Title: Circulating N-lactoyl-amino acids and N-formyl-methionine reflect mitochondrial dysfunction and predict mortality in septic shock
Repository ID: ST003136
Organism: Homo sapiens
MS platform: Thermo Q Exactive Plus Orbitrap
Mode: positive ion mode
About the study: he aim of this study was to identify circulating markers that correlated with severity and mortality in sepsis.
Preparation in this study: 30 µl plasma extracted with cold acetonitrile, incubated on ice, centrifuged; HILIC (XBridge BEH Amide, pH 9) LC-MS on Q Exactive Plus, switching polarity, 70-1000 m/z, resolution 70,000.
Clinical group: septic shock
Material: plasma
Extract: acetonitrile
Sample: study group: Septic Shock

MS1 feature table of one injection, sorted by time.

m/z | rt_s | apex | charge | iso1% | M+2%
74.060 | 84 | 9.1e5 | - | - | -
125.071 | 84 | 4.8e5 | - | - | -
72.081 | 86 | 7.1e5 | - | - | -
86.096 | 86 | 2.9e5 | - | - | -
199.169 | 86 | 2.6e5 | - | - | -
306.191 | 87 | 1.2e6 | - | - | -
364.233 | 87 | 1.0e6 | - | - | -
288.181 | 87 | 8.9e5 | - | - | -
222.068 | 87 | 6.5e5 | - | - | -
290.196 | 87 | 6.2e5 | - | - | -
262.165 | 87 | 6.1e5 | - | - | -
235.181 | 87 | 5.9e5 | - | - | -
360.238 | 87 | 5.3e5 | - | - | -
111.081 | 87 | 5.1e5 | - | - | -
252.217 | 87 | 5.0e5 | - | - | -
109.065 | 87 | 4.7e5 | - | - | -
121.101 | 87 | 4.4e5 | - | - | -
320.207 | 87 | 4.3e5 | - | - | -
362.217 | 87 | 4.0e5 | - | - | -
240.096 | 87 | 3.8e5 | - | - | -
300.181 | 87 | 3.7e5 | - | - | -
239.164 | 87 | 3.6e5 | - | - | -
157.086 | 87 | 3.3e5 | - | - | -
334.222 | 87 | 3.2e5 | - | - | -
390.248 | 87 | 2.7e5 | - | - | -
127.075 | 87 | 2.7e5 | - | - | -
113.060 | 87 | 2.6e5 | - | - | -
402.248 | 87 | 2.5e5 | - | - | -
299.258 | 87 | 2.5e5 | - | - | -
125.060 | 87 | 2.3e5 | - | - | -
432.259 | 87 | 2.3e5 | - | - | -
193.122 | 87 | 2.2e5 | - | - | -
130.086 | 87 | 2.1e5 | - | - | -
128.107 | 87 | 1.5e5 | - | - | -
415.169 | 88 | 1.1e6 | - | - | -
332.207 | 88 | 9.8e5 | - | - | -
115.075 | 88 | 9.0e5 | - | - | -
304.175 | 88 | 8.1e5 | - | - | -
151.099 | 88 | 7.6e5 | - | - | -
260.149 | 88 | 7.6e5 | - | - | -
581.239 | 88 | 7.6e5 | 1 | 39 | -
279.232 | 88 | 6.8e5 | - | - | -
155.107 | 88 | 6.4e5 | - | - | -
207.102 | 88 | 6.0e5 | - | - | -
376.233 | 88 | 5.6e5 | - | - | -
274.165 | 88 | 5.3e5 | - | - | -
336.202 | 88 | 5.3e5 | - | - | -
342.080 | 88 | 5.3e5 | - | - | -
131.107 | 88 | 4.6e5 | - | - | -
348.202 | 88 | 4.4e5 | - | - | -
149.071 | 88 | 4.4e5 | - | - | -
141.091 | 88 | 4.0e5 | - | - | -
153.091 | 88 | 3.6e5 | - | - | -
854.570 | 88 | 3.6e5 | - | - | -
161.096 | 88 | 3.5e5 | - | - | -
168.102 | 88 | 3.5e5 | - | - | -
142.123 | 88 | 3.1e5 | - | - | -
167.107 | 88 | 3.0e5 | - | - | -
227.164 | 88 | 2.8e5 | - | - | -
136.076 | 88 | 2.7e5 | - | - | -
195.138 | 88 | 2.7e5 | - | - | -
118.065 | 88 | 2.3e5 | - | - | -
209.154 | 88 | 2.1e5 | - | - | -
169.122 | 88 | 2.1e5 | - | - | -
406.243 | 88 | 2.0e5 | - | - | -
218.139 | 88 | 1.5e5 | - | - | -
279.159 | 88 | 1.5e5 | - | - | -
830.568 | 89 | 1.0e6 | 1 | 45 | -
375.216 | 89 | 9.1e5 | - | - | -
122.096 | 89 | 7.2e5 | - | - | -
363.216 | 89 | 6.9e5 | - | - | -
226.099 | 89 | 6.8e5 | - | - | -
816.590 | 89 | 6.1e5 | 1 | 46 | -
764.558 | 89 | 5.4e5 | 1 | 58 | -
846.637 | 89 | 4.8e5 | - | - | -
774.543 | 89 | 3.7e5 | - | - | -
325.249 | 89 | 3.4e5 | - | - | -
98.984 | 89 | 2.8e5 | - | - | -
840.622 | 89 | 2.8e5 | - | - | -
228.096 | 89 | 2.2e5 | - | - | -
820.583 | 90 | 1.1e6 | 1 | 55 | -
90.176 | 90 | 1.0e6 | - | - | -
822.598 | 90 | 7.8e5 | 1 | 36 | -
89.952 | 90 | 7.7e5 | - | - | -
792.552 | 90 | 7.1e5 | 1 | 49 | -
124.999 | 90 | 6.1e5 | - | - | -
86.726 | 90 | 5.7e5 | - | - | -
848.651 | 90 | 4.9e5 | 1 | 54 | -
752.559 | 90 | 4.5e5 | 1 | 72 | -
209.073 | 90 | 4.2e5 | - | - | -
89.727 | 90 | 3.7e5 | - | - | -
776.559 | 90 | 3.6e5 | - | - | -
876.681 | 90 | 3.4e5 | - | - | -
86.838 | 90 | 2.8e5 | - | - | -
824.613 | 90 | 2.7e5 | - | - | -
85.173 | 90 | 2.7e5 | - | - | -
195.639 | 90 | 2.2e5 | - | - | -
88.399 | 90 | 2.1e5 | - | - | -
412.063 | 90 | 1.7e5 | - | - | -
87.510 | 91 | 1.1e6 | - | - | -
87.286 | 91 | 1.1e6 | - | - | -
750.544 | 91 | 5.4e5 | 1 | 60 | -
98.984 | 91 | 5.3e5 | - | - | -
748.526 | 91 | 5.2e5 | 1 | 48 | -
778.537 | 91 | 4.3e5 | - | - | -
184.068 | 91 | 3.5e5 | - | - | -
89.615 | 91 | 3.3e5 | - | - | -
82.052 | 91 | 1.3e5 | - | - | -
173.069 | 93 | 1.1e6 | - | - | -
770.567 | 93 | 6.3e5 | 1 | 65 | -
84.060 | 93 | 5.5e5 | - | - | -
754.537 | 93 | 5.4e5 | 1 | 68 | -
764.523 | 93 | 5.3e5 | 1 | 55 | -
111.117 | 93 | 3.9e5 | - | - | -
724.526 | 93 | 3.6e5 | - | - | -
850.668 | 93 | 3.2e5 | 1 | 60 | -
431.316 | 93 | 2.2e5 | - | - | -
87.621 | 93 | 1.7e5 | - | - | -
878.698 | 93 | 1.6e5 | - | - | -
351.137 | 93 | 1.6e5 | - | - | -
90.289 | 93 | 1.6e5 | - | - | -
140.011 | 93 | 1.6e5 | - | - | -
373.158 | 93 | 1.4e5 | - | - | -
71.072 | 93 | 1.3e5 | - | - | -
196.647 | 93 | 1.0e5 | - | - | -
135.102 | 94 | 8.2e5 | - | - | -
718.573 | 94 | 6.6e5 | 1 | 52 | -
189.639 | 94 | 5.6e5 | 2 | 24 | -
81.393 | 94 | 4.7e5 | - | - | -
740.523 | 94 | 3.5e5 | 1 | 59 | -
742.537 | 94 | 3.2e5 | - | - | -
181.026 | 94 | 2.3e5 | - | - | -
189.890 | 94 | 2.3e5 | - | - | -
796.525 | 94 | 2.0e5 | - | - | -
306.155 | 94 | 1.2e5 | - | - | -
389.196 | 95 | 8.8e5 | - | - | -
716.523 | 95 | 4.9e5 | - | - | -
84.731 | 95 | 4.4e5 | - | - | -
718.537 | 95 | 4.1e5 | 1 | 60 | -
704.523 | 95 | 4.1e5 | - | - | -
720.552 | 95 | 3.1e5 | 1 | 55 | -
193.143 | 95 | 2.4e5 | - | - | -
371.185 | 95 | 2.1e5 | - | - | -
81.617 | 95 | 2.0e5 | - | - | -
223.052 | 95 | 1.5e5 | - | - | -
87.734 | 95 | 1.2e5 | - | - | -
774.563 | 96 | 7.1e5 | 1 | 31 | -
416.228 | 96 | 7.1e5 | - | - | -
254.094 | 96 | 6.3e5 | - | - | -
256.300 | 96 | 5.1e5 | - | - | -
195.057 | 96 | 4.7e5 | - | - | -
720.588 | 96 | 4.4e5 | 1 | 37 | -
776.580 | 96 | 2.8e5 | - | - | -
256.073 | 96 | 2.5e5 | - | - | -
143.107 | 96 | 2.2e5 | - | - | -
177.046 | 96 | 1.9e5 | - | - | -
329.232 | 96 | 1.9e5 | - | - | -
255.159 | 96 | 1.6e5 | - | - | -
125.096 | 96 | 1.6e5 | - | - | -
171.102 | 96 | 1.4e5 | - | - | -
185.117 | 96 | 1.3e5 | - | - | -
225.068 | 96 | 1.1e5 | - | - | -
904.590 | 97 | 9.7e5 | 1 | 37 | -
401.153 | 97 | 7.1e5 | - | - | -
377.232 | 97 | 5.5e5 | - | - | -
674.532 | 97 | 5.1e5 | - | - | -
783.635 | 97 | 4.6e5 | - | - | -
627.534 | 97 | 4.6e5 | - | - | -
123.055 | 97 | 4.5e5 | - | - | -
158.976 | 97 | 4.3e5 | - | - | -
78.285 | 97 | 4.1e5 | - | - | -
715.574 | 97 | 4.0e5 | - | - | -
628.537 | 97 | 3.4e5 | - | - | -
592.470 | 97 | 3.2e5 | - | - | -
391.211 | 97 | 3.0e5 | - | - | -
394.295 | 97 | 2.7e5 | - | - | -
199.108 | 97 | 2.4e5 | - | - | -
86.096 | 97 | 2.3e5 | - | - | -
90.183 | 97 | 2.1e5 | - | - | -
717.558 | 97 | 2.0e5 | - | - | -
807.635 | 97 | 1.9e5 | - | - | -
733.612 | 97 | 1.9e5 | - | - | -
130.065 | 97 | 1.7e5 | - | - | -
585.375 | 97 | 1.7e5 | - | - | -
372.311 | 98 | 9.1e5 | 1 | 22 | -
816.621 | 98 | 8.9e5 | 1 | 47 | -
316.111 | 98 | 7.5e5 | - | - | -
480.344 | 98 | 6.4e5 | - | - | -
799.668 | 98 | 3.9e5 | - | - | -
550.387 | 98 | 3.0e5 | - | - | -
365.232 | 98 | 2.6e5 | - | - | -
300.134 | 98 | 2.5e5 | - | - | -
498.108 | 98 | 2.4e5 | - | - | -
158.118 | 98 | 1.6e5 | - | - | -
157.083 | 98 | 1.5e5 | - | - | -
153.091 | 98 | 1.1e5 | - | - | -
538.386 | 98 | 9.7e4 | - | - | -
80.049 | 100 | 8.3e5 | - | - | -
358.295 | 100 | 6.3e5 | - | - | -
570.356 | 100 | 5.0e5 | 1 | 25 | -
